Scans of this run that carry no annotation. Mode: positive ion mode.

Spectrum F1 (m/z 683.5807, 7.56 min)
171.013	14
221.148	9
350.274	19
350.775	10
353.283	100
354.287	25
359.280	65
359.782	35
360.280	12
368.284	92
368.787	52
369.286	23
391.304	19
643.583	12

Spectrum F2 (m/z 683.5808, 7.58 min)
137.008	8
171.013	12
221.149	11
350.274	14
353.283	100
354.285	22
359.280	57
359.781	32
360.281	14
368.285	82
368.786	47
369.285	21
391.303	14
643.584	14

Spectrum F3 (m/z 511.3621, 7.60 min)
203.020	20
212.142	26
221.151	33
233.140	18
242.145	24
350.272	20
359.279	59
359.780	21
368.286	100
368.785	32
393.296	27
508.579	82
509.580	34
511.358	100

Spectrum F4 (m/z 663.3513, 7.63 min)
368.286	1
393.296	3
394.300	1
663.347	100

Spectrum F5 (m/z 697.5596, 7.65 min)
173.132	38
213.005	19
228.999	21
329.164	12
333.156	13
367.263	41
369.278	46
393.296	87
394.297	76
395.302	23
455.295	100
456.299	33
695.538	16
697.552	32

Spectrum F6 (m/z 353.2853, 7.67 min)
61.011	23
75.026	40
77.005	38
85.046	24
95.015	24
97.046	31
99.062	71
111.062	28
113.077	42
117.072	100
131.088	45
147.083	25
313.291	20
331.302	19

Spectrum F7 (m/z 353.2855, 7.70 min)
61.011	34
75.026	49
77.005	33
85.046	33
95.015	39
97.047	43
99.062	72
101.041	20
111.062	21
113.077	49
115.056	21
117.072	100
131.087	53
313.293	21

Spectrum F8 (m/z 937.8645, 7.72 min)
179.000	5
194.996	7
197.010	10
198.989	4
210.990	4
213.005	10
214.985	6
229.000	14
230.000	3
247.010	7
435.275	10
449.292	7
450.295	3
937.857	100

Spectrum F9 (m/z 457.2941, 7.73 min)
121.012	14
137.006	26
153.003	26
155.020	14
171.013	62
172.013	9
185.011	12
203.022	15
221.031	18
333.156	12
387.261	8
454.282	11
455.295	22
457.289	100

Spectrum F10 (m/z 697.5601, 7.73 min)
173.131	39
229.000	19
333.155	13
367.263	26
368.282	14
369.276	33
393.295	66
394.300	70
395.301	14
455.296	100
456.298	31
457.298	22
695.536	18
697.552	27

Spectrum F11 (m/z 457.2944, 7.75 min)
121.012	12
137.008	20
153.002	11
155.019	16
166.999	6
171.013	43
185.011	10
203.022	20
221.035	18
315.145	11
333.156	16
454.290	6
455.294	21
457.289	100

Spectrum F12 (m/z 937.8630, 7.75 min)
179.000	5
194.996	6
197.010	9
198.990	3
210.991	4
213.005	10
214.985	4
229.000	13
232.995	3
247.011	7
435.275	10
436.277	4
449.292	6
937.857	100

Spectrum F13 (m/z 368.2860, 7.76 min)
71.086	5
83.049	16
101.059	100
102.063	4
111.043	73
129.054	98
147.065	15
185.012	4
203.023	8
212.144	4
221.032	6
221.150	6
285.006	9
324.327	4

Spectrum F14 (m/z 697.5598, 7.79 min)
173.131	27
188.029	16
213.004	14
229.000	26
367.265	17
369.276	33
393.296	74
394.299	64
395.302	11
455.296	100
456.299	29
457.297	14
695.542	17
697.556	32

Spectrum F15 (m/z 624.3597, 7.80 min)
121.013	2
137.008	4
153.003	3
155.018	2
171.013	5
173.131	1
391.303	2
477.986	2
540.002	5
558.013	2
622.025	42
624.355	100

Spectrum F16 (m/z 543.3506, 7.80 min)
121.063	36
135.078	31
174.013	24
191.142	80
215.053	22
285.131	23
287.110	41
315.229	27
379.310	35
455.295	58
523.410	53
524.410	23
541.327	100
541.410	48

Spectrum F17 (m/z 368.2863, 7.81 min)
71.086	5
83.049	9
101.059	92
111.043	72
129.054	100
147.064	12
185.011	7
203.021	11
212.142	6
221.032	6
221.149	9
299.063	5
324.328	5
359.280	6

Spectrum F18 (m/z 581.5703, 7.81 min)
77.006	31
95.015	22
99.062	18
113.077	11
117.073	18
131.089	22
217.120	23
313.290	25
315.229	40
329.286	30
331.299	21
579.324	100
579.406	12
581.562	45

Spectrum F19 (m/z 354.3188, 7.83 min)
61.012	35
75.026	51
77.005	41
85.046	29
93.035	26
97.047	30
99.062	70
101.042	30
111.061	28
113.077	70
117.072	100
131.088	53
147.083	31
331.301	22

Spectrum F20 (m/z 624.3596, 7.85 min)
137.008	2
153.003	2
171.013	3
391.304	2
540.004	3
621.337	6
622.025	27
622.340	3
624.356	100

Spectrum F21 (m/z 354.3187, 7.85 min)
61.011	28
75.025	47
77.006	56
79.021	20
85.046	27
95.016	19
97.046	31
99.062	98
101.041	34
113.078	51
117.072	100
127.093	22
131.088	61
313.290	24

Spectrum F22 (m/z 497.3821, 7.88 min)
153.004	23
171.013	48
212.142	19
221.033	24
268.299	28
333.156	41
359.280	28
368.286	45
387.258	36
405.267	27
494.565	45
495.292	75
495.567	50
497.378	100

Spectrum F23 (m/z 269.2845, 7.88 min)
81.069	17
95.086	31
97.101	16
100.971	29
109.101	14
116.967	32
134.977	26
152.988	13
176.122	15
185.128	23
194.133	27
203.137	25
212.142	61
221.148	100

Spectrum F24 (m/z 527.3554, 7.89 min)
296.326	3
387.257	2
455.300	2
507.416	9
508.420	3
509.337	3
509.396	2
524.326	2
524.575	7
525.289	8
525.337	69
525.423	10
525.572	5
527.351	100

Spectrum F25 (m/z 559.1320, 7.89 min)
171.011	2
203.019	2
223.062	2
287.107	4
288.111	2
333.156	3
357.068	4
373.147	3
469.273	2
556.318	3
556.397	5
557.342	5
557.378	6
559.128	100

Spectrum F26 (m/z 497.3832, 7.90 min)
121.014	28
137.008	22
171.013	48
221.032	20
221.150	35
333.158	23
359.279	25
368.284	26
387.256	22
405.268	22
494.561	64
495.292	60
495.568	42
497.378	100

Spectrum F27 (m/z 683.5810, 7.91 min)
171.012	7
329.171	8
353.282	100
354.285	25
359.280	26
359.780	17
368.285	37
368.786	23
369.285	9
373.197	8
391.304	8
446.225	15
608.328	15
643.584	7

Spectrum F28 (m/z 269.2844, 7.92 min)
81.069	21
83.085	26
95.085	22
97.100	16
100.973	27
109.102	26
116.967	43
123.118	15
134.977	20
185.129	20
194.132	30
203.138	41
212.142	57
221.148	100

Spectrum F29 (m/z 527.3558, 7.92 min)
271.130	2
283.261	2
387.258	2
507.415	5
508.416	4
509.341	3
509.404	2
510.345	2
524.577	5
525.337	55
525.425	8
525.576	2
527.351	100

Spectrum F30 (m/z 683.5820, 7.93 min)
171.013	8
350.274	9
353.283	100
354.285	25
359.279	29
359.781	16
360.281	6
368.284	38
368.786	24
369.285	10
391.304	8
446.224	7
608.330	7
643.581	6

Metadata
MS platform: maXis
Run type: blank
Accession: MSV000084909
